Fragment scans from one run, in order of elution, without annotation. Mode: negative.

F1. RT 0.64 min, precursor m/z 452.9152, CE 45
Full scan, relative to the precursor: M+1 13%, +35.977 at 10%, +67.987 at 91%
MZ:
162.8928,225.8720,182.9265,302.7866,152.9231,243.8359,256.8510,260.7899,184.8728,196.9861,119.9333,226.8160,228.8334,125.8757,136.9208,242.8403,244.8204,399.9940,166.8591,260.8164
norm. int.:
100,96,94,54,52,46,46,42,38,38,35,35,35,31,31,31,31,31,29,29

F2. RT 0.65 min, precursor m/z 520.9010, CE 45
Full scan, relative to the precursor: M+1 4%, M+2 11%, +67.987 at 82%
MZ:
136.9220,171.1719,286.8409,144.8679,263.8837,326.7556,178.9433,162.8401,170.8838,96.9592,228.8374,246.8459,258.7969,317.7687,154.8977,232.8319,215.8519,330.7251
norm. int.:
100,65,57,50,48,46,43,41,41,39,37,37,37,37,35,35,33,30

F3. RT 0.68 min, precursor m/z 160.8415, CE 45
MZ:
146.8825
norm. int.:
100

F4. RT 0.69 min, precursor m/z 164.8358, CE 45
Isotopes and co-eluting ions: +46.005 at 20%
MZ:
82.5535
norm. int.:
100

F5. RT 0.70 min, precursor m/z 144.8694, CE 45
MZ:
142.9913
norm. int.:
100

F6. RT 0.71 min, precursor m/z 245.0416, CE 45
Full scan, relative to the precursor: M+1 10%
MZ:
78.9566
norm. int.:
100

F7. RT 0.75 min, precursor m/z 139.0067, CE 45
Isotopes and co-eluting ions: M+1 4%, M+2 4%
MZ:
56.5324
norm. int.:
100

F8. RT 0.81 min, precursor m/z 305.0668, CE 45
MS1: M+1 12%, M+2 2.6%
MZ:
96.9602,79.9571,117.0720,81.9512,213.0562,98.9585,90.0372
norm. int.:
100,14,3,2,2,2,2

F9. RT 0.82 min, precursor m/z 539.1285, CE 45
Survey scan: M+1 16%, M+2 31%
MZ:
85.0304,113.0227,120.0462,151.0275,161.0484,138.0547,164.0398,221.0679,135.0318,200.1428,112.0396,128.0348,179.0350,298.0917,207.0762,88.0391,93.0345,136.0783,198.0784,140.0379,160.0396,162.0609,180.0389,124.0380,131.0539,79.9582,90.0374,124.0090
norm. int.:
100,89,74,73,71,65,65,57,57,57,57,55,55,54,50,49,47,47,46,44,43,42,41,40,40,39,38,38

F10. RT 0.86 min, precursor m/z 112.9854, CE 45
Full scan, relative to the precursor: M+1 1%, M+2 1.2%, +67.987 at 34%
MZ:
88.9743,96.0015,63.9445,94.9873,103.0891,78.9312,101.8825,102.9826,77.9883,53.9627,54.0310,50.9483,62.0416,92.9177,58.9988,61.9327,97.1082,108.9552,62.0763,65.9075,85.0643,85.0941,70.0893,72.9161,60.0531,79.8751,94.0568,54.0559
norm. int.:
100,91,87,73,64,62,58,58,57,56,53,49,49,49,47,47,47,47,42,42,42,42,38,38,36,36,36,33

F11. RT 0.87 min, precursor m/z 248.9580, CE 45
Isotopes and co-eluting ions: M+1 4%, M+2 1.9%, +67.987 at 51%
MZ:
108.0439,120.0108,81.4783,104.0507
norm. int.:
100,66,54,54

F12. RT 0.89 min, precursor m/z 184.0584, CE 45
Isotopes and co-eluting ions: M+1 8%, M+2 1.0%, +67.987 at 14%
MZ:
108.0439,131.3579,123.0250,95.7093,112.0683
norm. int.:
100,84,61,58,48

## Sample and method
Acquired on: Waters SYNAPT G2-S
